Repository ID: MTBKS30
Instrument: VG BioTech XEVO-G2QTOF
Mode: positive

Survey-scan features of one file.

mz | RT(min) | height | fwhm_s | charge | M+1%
130.967 | 5.14 | 4.2e2 | 2 | - | -
158.003 | 5.15 | 7.7e2 | 6 | - | -
169.978 | 5.16 | 5.8e2 | 3 | - | -
130.008 | 5.17 | 3.8e2 | 1 | - | -
128.951 | 5.17 | 5.6e2 | 1 | - | -
572.273 | 5.18 | 6.1e2 | 1 | - | -
365.137 | 5.18 | 3.9e2 | 1 | - | -
509.178 | 5.19 | 4.0e2 | 3 | - | -
535.239 | 5.20 | 6.8e2 | 3 | - | -
535.231 | 5.20 | 7.6e2 | 3 | - | -
112.018 | 5.20 | 6.6e2 | 5 | - | -
170.090 | 5.23 | 6.8e2 | 3 | - | -
110.022 | 5.23 | 4.1e2 | 3 | - | -
153.128 | 5.23 | 4.2e2 | 3 | - | -
286.640 | 5.23 | 4.3e2 | 2 | - | -
277.633 | 5.23 | 7.6e2 | 2 | 2 | 43
593.279 | 5.23 | 7.4e2 | 2 | - | -
1215.549 | 5.23 | 5.8e2 | 1 | - | -
572.265 | 5.23 | 5.4e2 | 1 | - | -
302.182 | 5.23 | 5.4e2 | 2 | - | -
1032.524 | 5.23 | 5.2e2 | 2 | 1 | 60
777.348 | 5.23 | 3.7e2 | 1 | - | -
265.161 | 5.24 | 4.6e2 | 1 | - | -
125.059 | 5.24 | 3.5e2 | 4 | - | -
611.282 | 5.24 | 6.5e2 | 1 | - | -
123.081 | 5.24 | 9.4e2 | 4 | - | -
1112.565 | 5.24 | 4.0e2 | 2 | 1 | 89
1216.597 | 5.24 | 3.9e2 | 1 | - | -
1216.573 | 5.24 | 7.9e2 | 1 | 1 | 43
425.195 | 5.24 | 3.8e2 | 1 | - | -
269.122 | 5.24 | 3.6e2 | 1 | - | -
425.207 | 5.25 | 5.1e2 | 1 | - | -
1215.557 | 5.25 | 6.2e2 | 1 | - | -
284.176 | 5.25 | 4.1e2 | 1 | - | -
593.283 | 5.25 | 4.1e2 | 1 | - | -
1216.558 | 5.26 | 4.0e2 | 1 | - | -
608.795 | 5.26 | 6.3e2 | 1 | - | -
295.645 | 5.26 | 4.0e2 | 1 | - | -
170.088 | 5.26 | 6.2e2 | 2 | - | -
509.183 | 5.26 | 4.9e2 | 3 | 1 | 34
295.627 | 5.27 | 4.6e2 | 1 | - | -
348.666 | 5.27 | 3.8e2 | 1 | - | -
388.676 | 5.27 | 3.9e2 | 1 | - | -
308.094 | 5.28 | 4.3e2 | 1 | - | -
295.632 | 5.28 | 5.0e2 | 1 | - | -
778.340 | 5.28 | 4.3e2 | 3 | - | -
610.251 | 5.28 | 4.3e2 | 1 | - | -
591.305 | 5.28 | 7.4e2 | 1 | - | -
361.654 | 5.28 | 4.1e2 | 1 | - | -
158.001 | 5.28 | 4.8e2 | 2 | - | -
184.985 | 5.28 | 3.5e2 | 0 | - | -
379.668 | 5.29 | 7.3e2 | 3 | 2 | 43
509.177 | 5.29 | 5.3e2 | 1 | - | -
592.286 | 5.29 | 3.5e2 | 1 | - | -
591.294 | 5.29 | 6.5e2 | 1 | - | -
349.170 | 5.29 | 3.4e2 | 1 | - | -
115.074 | 5.29 | 3.5e2 | 1 | - | -
356.675 | 5.29 | 3.5e2 | 1 | 2 | 32
416.133 | 5.29 | 3.6e2 | 1 | - | -
609.301 | 5.30 | 7.6e2 | 1 | - | -
295.634 | 5.30 | 4.5e2 | 1 | 2 | 31
371.155 | 5.30 | 3.8e2 | 1 | - | -
591.265 | 5.30 | 8.2e2 | 1 | - | -
379.678 | 5.30 | 3.8e2 | 0 | - | -
422.194 | 5.31 | 7.3e2 | 2 | - | -
609.267 | 5.32 | 8.4e2 | 1 | - | -
130.966 | 5.32 | 4.2e2 | 2 | - | -
371.163 | 5.32 | 6.8e2 | 1 | - | -
567.217 | 5.32 | 4.5e2 | 1 | - | -
591.284 | 5.32 | 3.9e2 | 2 | - | -
283.171 | 5.33 | 6.5e2 | 1 | - | -
110.020 | 5.33 | 4.6e2 | 3 | - | -
567.227 | 5.33 | 8.2e2 | 1 | - | -
590.282 | 5.33 | 5.6e2 | 1 | - | -
527.189 | 5.33 | 3.8e2 | 1 | - | -
796.360 | 5.34 | 7.7e2 | 1 | - | -
796.376 | 5.34 | 5.0e2 | 1 | - | -
720.324 | 5.34 | 6.9e2 | 2 | - | -
609.285 | 5.34 | 4.4e2 | 1 | - | -
169.978 | 5.34 | 4.4e2 | 4 | - | -
170.089 | 5.35 | 4.0e2 | 1 | - | -
608.294 | 5.35 | 5.0e2 | 2 | - | -
591.160 | 5.35 | 4.3e2 | 1 | - | -
283.171 | 5.35 | 4.9e2 | 2 | - | -
567.220 | 5.35 | 7.4e2 | 1 | - | -
265.158 | 5.35 | 3.5e2 | 1 | - | -
110.023 | 5.36 | 4.0e2 | 2 | - | -
565.211 | 5.36 | 5.7e2 | 3 | - | -
552.246 | 5.36 | 5.8e2 | 2 | - | -
547.197 | 5.36 | 4.2e2 | 1 | - | -
123.081 | 5.36 | 7.7e2 | 4 | - | -
584.235 | 5.36 | 7.7e2 | 2 | 1 | 19
125.097 | 5.36 | 8.7e2 | 4 | - | -
720.327 | 5.37 | 7.4e2 | 2 | - | -
740.339 | 5.37 | 9.1e2 | 2 | 1 | 30
639.185 | 5.37 | 3.6e2 | 1 | - | -
585.224 | 5.38 | 4.2e2 | 1 | - | -
721.326 | 5.38 | 3.5e2 | 1 | 1 | 48
155.108 | 5.38 | 4.2e2 | 2 | - | -
590.272 | 5.38 | 3.5e2 | 1 | - | -
170.090 | 5.38 | 5.7e2 | 3 | - | -
720.337 | 5.38 | 5.3e2 | 1 | - | -
471.273 | 5.38 | 5.2e2 | 2 | - | -
565.216 | 5.39 | 3.7e2 | 1 | - | -
158.003 | 5.40 | 6.5e2 | 6 | - | -
128.954 | 5.40 | 3.7e2 | 2 | - | -
619.275 | 5.40 | 6.3e2 | 3 | - | -
576.302 | 5.41 | 6.5e2 | 2 | - | -
784.392 | 5.41 | 4.8e2 | 1 | - | -
533.232 | 5.41 | 4.1e2 | 3 | - | -
708.376 | 5.41 | 5.8e2 | 1 | - | -
719.333 | 5.41 | 5.1e2 | 0 | - | -
719.311 | 5.41 | 5.2e2 | 1 | - | -
405.284 | 5.42 | 4.8e2 | 0 | - | -
805.334 | 5.42 | 7.6e2 | 1 | - | -
784.411 | 5.42 | 9.8e2 | 3 | 1 | 44
576.291 | 5.43 | 4.2e2 | 1 | 1 | 46
130.966 | 5.43 | 3.4e2 | 1 | - | -
610.305 | 5.43 | 9.5e2 | 2 | - | -
768.388 | 5.43 | 9.5e2 | 3 | - | -
130.008 | 5.43 | 3.9e2 | 3 | - | -
558.280 | 5.43 | 8.8e2 | 0 | - | -
558.295 | 5.44 | 6.0e2 | 1 | - | -
405.282 | 5.44 | 4.3e2 | 1 | - | -
806.343 | 5.44 | 3.5e2 | 1 | - | -
153.128 | 5.44 | 4.0e2 | 2 | - | -
169.978 | 5.45 | 4.2e2 | 2 | - | -
805.346 | 5.45 | 4.1e2 | 2 | - | -
466.269 | 5.45 | 5.9e2 | 1 | - | -
574.281 | 5.46 | 3.9e2 | 0 | - | -
459.168 | 5.46 | 5.2e2 | 2 | - | -
466.260 | 5.46 | 4.2e2 | 2 | - | -
796.380 | 5.47 | 6.6e2 | 3 | 1 | 60
173.155 | 5.47 | 4.7e2 | 1 | - | -
184.988 | 5.47 | 3.5e2 | 1 | - | -
737.345 | 5.47 | 9.7e2 | 2 | - | -
593.311 | 5.47 | 6.2e2 | 1 | 1 | 51
406.191 | 5.47 | 3.6e2 | 1 | - | -
459.160 | 5.48 | 3.9e2 | 1 | - | -
575.290 | 5.48 | 4.3e2 | 2 | - | -
155.108 | 5.48 | 3.8e2 | 1 | - | -
593.302 | 5.48 | 9.4e2 | 3 | - | -
407.210 | 5.48 | 5.1e2 | 1 | - | -
311.206 | 5.48 | 3.7e2 | 0 | - | -
435.259 | 5.48 | 3.8e2 | 1 | - | -
551.226 | 5.49 | 8.1e2 | 1 | 1 | 50
406.208 | 5.49 | 9.8e2 | 1 | - | -
453.265 | 5.49 | 8.2e2 | 1 | - | -
435.254 | 5.49 | 7.2e2 | 3 | 1 | 41
283.208 | 5.49 | 4.5e2 | 1 | - | -
560.307 | 5.50 | 9.2e2 | 2 | - | -
128.952 | 5.50 | 3.9e2 | 5 | - | -
547.197 | 5.50 | 9.1e2 | 1 | - | -
293.186 | 5.50 | 4.2e2 | 1 | - | -
408.264 | 5.50 | 8.5e2 | 2 | - | -
574.290 | 5.50 | 6.0e2 | 2 | - | -
593.295 | 5.51 | 8.9e2 | 1 | - | -
143.071 | 5.51 | 7.3e2 | 3 | - | -
311.204 | 5.51 | 6.1e2 | 1 | - | -
435.244 | 5.51 | 3.4e2 | 1 | - | -
409.171 | 5.51 | 8.0e2 | 2 | - | -
110.020 | 5.51 | 4.2e2 | 1 | - | -
552.239 | 5.51 | 3.9e2 | 2 | - | -
169.978 | 5.51 | 4.5e2 | 4 | - | -
547.204 | 5.51 | 8.7e2 | 3 | 1 | 32
592.310 | 5.52 | 4.4e2 | 1 | - | -
534.222 | 5.52 | 3.7e2 | 1 | - | -
560.292 | 5.52 | 4.3e2 | 1 | - | -
551.231 | 5.52 | 7.2e2 | 1 | - | -
453.262 | 5.52 | 4.2e2 | 1 | - | -
453.269 | 5.53 | 4.3e2 | 1 | 1 | 43
592.287 | 5.53 | 6.9e2 | 1 | - | -
283.206 | 5.53 | 3.5e2 | 1 | - | -
551.240 | 5.54 | 5.1e2 | 2 | 1 | 22
485.244 | 5.55 | 3.4e2 | 0 | - | -
525.271 | 5.55 | 5.2e2 | 5 | - | -
158.003 | 5.55 | 4.6e2 | 2 | - | -
584.235 | 5.55 | 9.6e2 | 1 | - | -
739.342 | 5.55 | 4.9e2 | 2 | - | -
737.345 | 5.55 | 4.7e2 | 2 | - | -
778.362 | 5.56 | 4.9e2 | 2 | - | -
778.348 | 5.56 | 3.4e2 | 2 | - | -
565.216 | 5.56 | 8.6e2 | 1 | - | -
639.199 | 5.56 | 3.4e2 | 1 | - | -
486.250 | 5.56 | 5.5e2 | 1 | - | -
527.195 | 5.57 | 9.6e2 | 3 | - | -
431.222 | 5.57 | 3.5e2 | 1 | - | -
625.156 | 5.57 | 5.2e2 | 2 | - | -
107.088 | 5.57 | 4.0e2 | 1 | - | -
451.243 | 5.57 | 3.5e2 | 1 | - | -
1183.441 | 5.57 | 3.4e2 | 2 | - | -
505.277 | 5.58 | 4.7e2 | 3 | - | -
1204.461 | 5.58 | 5.4e2 | 1 | - | -
450.229 | 5.58 | 4.3e2 | 1 | - | -
639.189 | 5.58 | 9.0e2 | 3 | - | -
618.262 | 5.58 | 6.7e2 | 2 | 1 | 42
1085.483 | 5.58 | 6.4e2 | 3 | - | -
317.176 | 5.58 | 4.5e2 | 3 | - | -
449.244 | 5.59 | 5.7e2 | 1 | - | -
566.215 | 5.59 | 6.7e2 | 3 | - | -
527.187 | 5.59 | 6.4e2 | 2 | - | -
1165.438 | 5.59 | 5.2e2 | 1 | 1 | 71
1103.493 | 5.59 | 4.4e2 | 1 | - | -
1086.483 | 5.59 | 4.6e2 | 2 | 1 | 51
431.227 | 5.59 | 4.6e2 | 2 | 1 | 30
586.237 | 5.59 | 3.5e2 | 2 | - | -
1204.448 | 5.59 | 7.3e2 | 1 | - | -
1103.471 | 5.59 | 6.0e2 | 1 | - | -
1123.510 | 5.59 | 4.3e2 | 2 | - | -
487.256 | 5.59 | 3.6e2 | 2 | - | -
1183.457 | 5.59 | 4.4e2 | 2 | - | -
468.244 | 5.60 | 5.6e2 | 2 | - | -
586.226 | 5.60 | 3.9e2 | 1 | - | -
1122.485 | 5.60 | 4.4e2 | 1 | - | -
107.085 | 5.60 | 4.2e2 | 1 | - | -
299.160 | 5.60 | 4.2e2 | 1 | - | -
1184.444 | 5.60 | 3.5e2 | 1 | 1 | 81
1204.473 | 5.60 | 7.1e2 | 1 | - | -
529.193 | 5.60 | 4.8e2 | 2 | - | -
1104.476 | 5.60 | 4.6e2 | 1 | - | -
151.077 | 5.60 | 4.1e2 | 3 | - | -
618.249 | 5.61 | 4.6e2 | 1 | - | -
449.240 | 5.61 | 7.3e2 | 1 | 1 | 45
1204.450 | 5.61 | 4.3e2 | 1 | - | -
1165.455 | 5.61 | 3.5e2 | 2 | - | -
468.256 | 5.61 | 3.8e2 | 1 | - | -
547.208 | 5.63 | 4.5e2 | 1 | - | -
618.270 | 5.63 | 4.4e2 | 2 | - | -
1203.466 | 5.63 | 4.4e2 | 1 | - | -
574.287 | 5.64 | 6.7e2 | 2 | - | -
566.218 | 5.64 | 3.5e2 | 1 | - | -
423.287 | 5.64 | 3.4e2 | 1 | - | -
139.112 | 5.64 | 4.5e2 | 1 | - | -
595.240 | 5.64 | 7.7e2 | 2 | - | -
405.278 | 5.64 | 5.5e2 | 3 | 1 | 16
441.299 | 5.65 | 4.7e2 | 1 | - | -
128.952 | 5.65 | 3.8e2 | 2 | - | -
423.287 | 5.65 | 5.7e2 | 1 | - | -
595.302 | 5.66 | 4.6e2 | 0 | - | -
583.238 | 5.66 | 5.9e2 | 0 | - | -
188.204 | 5.66 | 4.5e2 | 1 | - | -
169.978 | 5.67 | 4.4e2 | 2 | - | -
423.292 | 5.67 | 4.2e2 | 2 | - | -
576.303 | 5.67 | 7.4e2 | 1 | - | -
583.228 | 5.67 | 7.0e2 | 1 | - | -
583.207 | 5.67 | 3.7e2 | 1 | - | -
595.238 | 5.67 | 7.2e2 | 2 | - | -
533.228 | 5.67 | 3.4e2 | 1 | - | -
459.164 | 5.68 | 4.0e2 | 2 | - | -
406.211 | 5.68 | 4.4e2 | 1 | - | -
576.327 | 5.68 | 3.4e2 | 1 | - | -
595.318 | 5.68 | 4.4e2 | 2 | - | -
721.351 | 5.69 | 6.0e2 | 2 | - | -
520.286 | 5.69 | 9.4e2 | 1 | - | -
521.298 | 5.69 | 5.5e2 | 2 | - | -
406.199 | 5.69 | 3.6e2 | 1 | - | -
721.326 | 5.70 | 5.0e2 | 1 | - | -
125.096 | 5.70 | 5.4e2 | 1 | - | -
583.235 | 5.70 | 3.9e2 | 1 | - | -
548.317 | 5.70 | 8.9e2 | 2 | 1 | 35
299.165 | 5.71 | 4.9e2 | 3 | - | -
509.187 | 5.71 | 3.4e2 | 2 | - | -
541.219 | 5.71 | 7.3e2 | 4 | 1 | 35
449.233 | 5.71 | 3.6e2 | 2 | - | -
535.241 | 5.71 | 5.1e2 | 3 | - | -
467.239 | 5.71 | 4.0e2 | 1 | - | -
548.323 | 5.71 | 7.1e2 | 3 | - | -
423.291 | 5.71 | 4.7e2 | 2 | 1 | 45
486.262 | 5.71 | 7.1e2 | 3 | - | -
139.116 | 5.71 | 3.4e2 | 0 | - | -
707.363 | 5.72 | 3.6e2 | 2 | - | -
123.081 | 5.72 | 8.3e2 | 4 | 1 | 9
170.090 | 5.72 | 5.2e2 | 5 | - | -
125.095 | 5.75 | 7.5e2 | 2 | - | -
451.251 | 5.75 | 6.1e2 | 1 | - | -
90.507 | 5.75 | 3.7e2 | 2 | - | -
485.265 | 5.76 | 3.4e2 | 1 | - | -
520.292 | 5.76 | 4.0e2 | 1 | - | -
110.020 | 5.77 | 4.9e2 | 2 | - | -
158.004 | 5.78 | 6.7e2 | 2 | - | -
128.951 | 5.78 | 4.9e2 | 3 | - | -
139.112 | 5.79 | 3.6e2 | 2 | - | -
169.978 | 5.79 | 4.4e2 | 2 | - | -
130.966 | 5.80 | 4.1e2 | 2 | - | -
533.229 | 5.81 | 3.8e2 | 1 | - | -
130.008 | 5.81 | 3.9e2 | 2 | - | -
112.019 | 5.82 | 7.6e2 | 5 | - | -
158.003 | 5.82 | 5.8e2 | 3 | - | -
169.978 | 5.82 | 3.5e2 | 2 | - | -
531.221 | 5.83 | 5.1e2 | 1 | - | -
487.275 | 5.83 | 5.0e2 | 0 | - | -
171.103 | 5.83 | 4.8e2 | 1 | - | -
451.245 | 5.84 | 5.4e2 | 1 | - | -
630.300 | 5.84 | 3.9e2 | 1 | - | -
433.246 | 5.84 | 6.0e2 | 1 | - | -
1089.482 | 5.85 | 8.9e2 | 1 | - | -
570.246 | 5.85 | 4.0e2 | 0 | - | -
1091.533 | 5.85 | 9.4e2 | 1 | - | -
1151.427 | 5.85 | 4.9e2 | 1 | - | -
1035.509 | 5.85 | 4.5e2 | 1 | - | -
1071.528 | 5.85 | 8.3e2 | 1 | - | -
1073.489 | 5.85 | 7.3e2 | 1 | - | -
533.228 | 5.85 | 3.8e2 | 1 | - | -
265.162 | 5.85 | 3.7e2 | 0 | - | -
319.191 | 5.85 | 3.5e2 | 1 | - | -
624.205 | 5.85 | 3.4e2 | 1 | - | -
1055.483 | 5.85 | 4.1e2 | 1 | - | -
533.216 | 5.85 | 5.4e2 | 1 | - | -
1115.420 | 5.85 | 4.0e2 | 1 | - | -
1135.440 | 5.85 | 4.0e2 | 1 | - | -
533.201 | 5.86 | 5.6e2 | 1 | - | -
171.094 | 5.86 | 5.5e2 | 1 | - | -
151.073 | 5.86 | 4.0e2 | 1 | - | -
630.300 | 5.86 | 6.6e2 | 4 | - | -
1153.435 | 5.86 | 4.5e2 | 1 | - | -
736.310 | 5.86 | 3.6e2 | 1 | - | -
1037.469 | 5.86 | 4.3e2 | 1 | - | -
514.317 | 5.86 | 4.2e2 | 2 | 1 | 26
513.205 | 5.86 | 5.4e2 | 1 | - | -
602.257 | 5.87 | 7.9e2 | 1 | - | -
1073.473 | 5.87 | 4.7e2 | 1 | - | -
938.509 | 5.87 | 4.1e2 | 1 | - | -
171.098 | 5.87 | 3.9e2 | 2 | - | -
513.187 | 5.87 | 6.1e2 | 1 | 1 | 35
283.175 | 5.87 | 7.2e2 | 1 | - | -
124.084 | 5.87 | 6.1e2 | 4 | - | -
955.514 | 5.87 | 5.1e2 | 1 | - | -
999.440 | 5.87 | 3.7e2 | 1 | - | -
1173.483 | 5.87 | 9.0e2 | 2 | - | -
488.274 | 5.87 | 7.6e2 | 3 | 1 | 24
1097.426 | 5.87 | 4.7e2 | 2 | - | -
363.130 | 5.87 | 4.0e2 | 0 | - | -
973.529 | 5.88 | 6.3e2 | 3 | - | -
736.302 | 5.88 | 4.5e2 | 1 | - | -
1017.446 | 5.88 | 4.5e2 | 1 | - | -
471.270 | 5.88 | 4.3e2 | 1 | - | -
533.207 | 5.88 | 9.7e2 | 2 | - | -
1017.479 | 5.88 | 7.2e2 | 2 | - | -
1169.965 | 5.88 | 5.1e2 | 3 | - | -
514.325 | 5.88 | 3.5e2 | 0 | - | -
1115.454 | 5.88 | 5.2e2 | 3 | 1 | 35
603.269 | 5.88 | 3.6e2 | 1 | - | -
265.158 | 5.88 | 6.3e2 | 2 | - | -
95.086 | 5.88 | 4.5e2 | 3 | - | -
937.531 | 5.88 | 3.9e2 | 0 | - | -
416.225 | 5.88 | 3.5e2 | 1 | - | -
1092.507 | 5.89 | 6.1e2 | 2 | - | -
1115.416 | 5.89 | 4.4e2 | 1 | - | -
736.324 | 5.89 | 4.3e2 | 2 | - | -
109.066 | 5.89 | 3.5e2 | 2 | - | -
283.163 | 5.89 | 6.1e2 | 1 | - | -
107.086 | 5.89 | 6.7e2 | 3 | - | -
151.073 | 5.89 | 5.8e2 | 1 | - | -
1154.461 | 5.89 | 4.5e2 | 1 | - | -
624.207 | 5.89 | 3.7e2 | 4 | - | -
1092.523 | 5.89 | 4.8e2 | 1 | - | -
434.244 | 5.89 | 6.3e2 | 4 | - | -
1173.440 | 5.89 | 5.6e2 | 2 | - | -
301.181 | 5.90 | 8.4e2 | 5 | - | -
452.252 | 5.90 | 8.4e2 | 5 | - | -
488.279 | 5.90 | 7.2e2 | 1 | - | -
937.507 | 5.90 | 3.8e2 | 4 | 1 | 66
1017.461 | 5.90 | 9.2e2 | 1 | - | -
126.100 | 5.90 | 8.2e2 | 4 | - | -
1074.504 | 5.90 | 6.7e2 | 2 | - | -
452.256 | 5.90 | 9.1e2 | 1 | - | -
416.233 | 5.90 | 5.5e2 | 1 | - | -
612.285 | 5.90 | 5.4e2 | 1 | - | -
533.222 | 5.90 | 4.8e2 | 1 | - | -
1169.985 | 5.90 | 5.2e2 | 1 | 1 | 42
488.260 | 5.90 | 3.4e2 | 1 | - | -
570.247 | 5.91 | 4.8e2 | 1 | - | -
1035.501 | 5.91 | 7.4e2 | 1 | - | -
1017.481 | 5.91 | 4.6e2 | 2 | 1 | 38
991.537 | 5.91 | 3.6e2 | 1 | - | -
623.183 | 5.91 | 8.9e2 | 1 | - | -
1037.491 | 5.91 | 4.2e2 | 1 | - | -
1092.519 | 5.91 | 3.7e2 | 1 | - | -
973.546 | 5.91 | 5.4e2 | 1 | - | -
470.257 | 5.92 | 7.6e2 | 1 | - | -
1135.445 | 5.92 | 4.0e2 | 1 | - | -
1173.443 | 5.92 | 3.6e2 | 1 | - | -
171.090 | 5.93 | 5.2e2 | 2 | - | -
570.229 | 5.93 | 9.2e2 | 1 | - | -
602.274 | 5.93 | 4.6e2 | 1 | - | -
1172.489 | 5.94 | 6.4e2 | 1 | - | -
382.142 | 5.94 | 3.4e2 | 1 | - | -
171.094 | 5.94 | 4.4e2 | 1 | - | -
623.179 | 5.95 | 3.8e2 | 1 | - | -
124.085 | 5.95 | 4.2e2 | 1 | - | -
469.248 | 5.95 | 4.9e2 | 1 | - | -
381.138 | 5.95 | 7.7e2 | 1 | - | -
1170.505 | 5.95 | 4.3e2 | 1 | - | -
158.004 | 5.97 | 4.2e2 | 2 | - | -
600.302 | 5.97 | 3.4e2 | 1 | - | -
381.132 | 5.98 | 3.9e2 | 1 | - | -
600.283 | 5.98 | 3.7e2 | 2 | - | -
531.208 | 5.99 | 4.1e2 | 0 | 1 | 40
623.193 | 5.99 | 3.9e2 | 1 | - | -
153.128 | 6.00 | 3.7e2 | 2 | - | -
